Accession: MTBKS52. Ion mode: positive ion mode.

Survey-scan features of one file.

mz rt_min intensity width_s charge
688.644 17.26 6.5e1 12 -
591.549 17.26 6.2e1 6 -
646.606 17.27 7.3e1 8 -
635.611 17.27 6.6e1 8 -
672.620 17.27 6.0e1 6 -
593.564 17.28 6.7e1 5 -
540.521 17.28 6.2e1 3 -
594.574 17.28 8.9e1 4 -
607.573 17.29 7.2e1 10 -
603.539 17.29 6.1e1 7 -
701.392 17.30 6.4e1 7 -
649.616 17.30 6.2e1 5 -
644.591 17.30 6.2e1 5 -
684.610 17.30 5.9e1 3 -
575.516 17.30 5.8e1 3 -
736.526 17.31 1.5e2 6 1
750.502 17.32 1.9e3 7 1
708.493 17.32 1.0e3 7 1
764.515 17.32 9.7e2 6 1
685.419 17.32 6.1e2 6 1
694.478 17.32 5.6e2 7 1
663.438 17.32 5.1e2 7 1
763.498 17.32 4.9e2 7 -
742.480 17.32 3.1e2 7 1
680.462 17.32 1.1e2 8 -
748.510 17.32 1.0e2 6 -
658.602 17.32 6.1e1 6 -
695.481 17.33 2.6e2 7 -
747.516 17.33 1.7e2 7 -
338.335 17.33 1.3e2 12 -
648.620 17.34 8.4e1 5 -
672.606 17.34 6.3e1 5 -
540.534 17.34 5.9e1 10 -
634.602 17.34 8.6e1 3 -
566.543 17.34 7.3e1 5 -
607.577 17.34 7.2e1 3 -
688.636 17.34 6.0e1 9 -
608.599 17.35 9.3e1 5 -
634.610 17.38 9.3e1 6 -
566.550 17.38 9.0e1 14 -
593.553 17.38 6.6e1 7 -
702.645 17.39 6.0e1 7 -
582.579 17.40 8.2e1 6 -
605.559 17.40 7.1e1 4 -
676.627 17.41 8.1e1 3 -
606.571 17.42 9.8e1 22 -
649.625 17.42 6.3e1 10 -
646.597 17.43 8.3e1 4 -
564.525 17.43 7.5e1 6 -
644.579 17.43 7.0e1 18 -
645.579 17.43 6.2e1 9 -
651.623 17.44 7.2e1 18 -
607.575 17.44 6.9e1 7 -
636.613 17.45 1.1e2 19 1
604.560 17.45 8.7e1 23 -
621.589 17.45 8.2e1 20 -
610.592 17.45 7.8e1 3 -
538.513 17.45 6.5e1 8 -
680.648 17.45 6.4e1 3 -
661.607 17.45 6.4e1 6 -
666.656 17.45 6.1e1 6 -
595.574 17.45 6.0e1 11 -
674.625 17.45 5.9e1 4 -
652.631 17.45 5.9e1 8 -
605.563 17.46 6.4e1 4 -
591.549 17.46 5.9e1 4 -
708.499 17.47 9.8e1 7 -
576.528 17.47 7.2e1 39 -
626.573 17.47 5.8e1 5 -
636.620 17.48 9.5e1 20 -
672.606 17.48 6.5e1 10 -
638.616 17.49 9.0e1 4 -
582.570 17.49 8.0e1 10 -
616.556 17.49 7.2e1 19 -
797.497 17.50 5.5e2 3 1
793.541 17.50 8.3e1 4 -
676.639 17.50 6.9e1 5 -
637.608 17.50 6.2e1 5 -
792.548 17.50 1.4e2 4 -
594.571 17.50 1.0e2 12 -
650.626 17.50 9.1e1 20 1
564.532 17.50 8.4e1 24 -
632.582 17.50 7.8e1 4 -
662.621 17.50 7.2e1 6 -
609.583 17.50 7.1e1 7 -
633.583 17.50 6.7e1 10 -
684.600 17.50 6.3e1 4 1
690.648 17.50 6.0e1 3 -
622.594 17.51 1.0e2 6 -
624.611 17.51 7.3e1 6 -
550.518 17.52 7.3e1 20 -
674.635 17.52 6.9e1 4 -
577.530 17.52 6.3e1 7 -
580.560 17.53 9.0e1 28 -
606.580 17.54 9.4e1 12 -
596.584 17.54 8.6e1 8 -
590.536 17.54 8.0e1 9 -
607.568 17.54 7.0e1 7 -
540.527 17.54 6.2e1 9 -
588.530 17.54 5.9e1 9 -
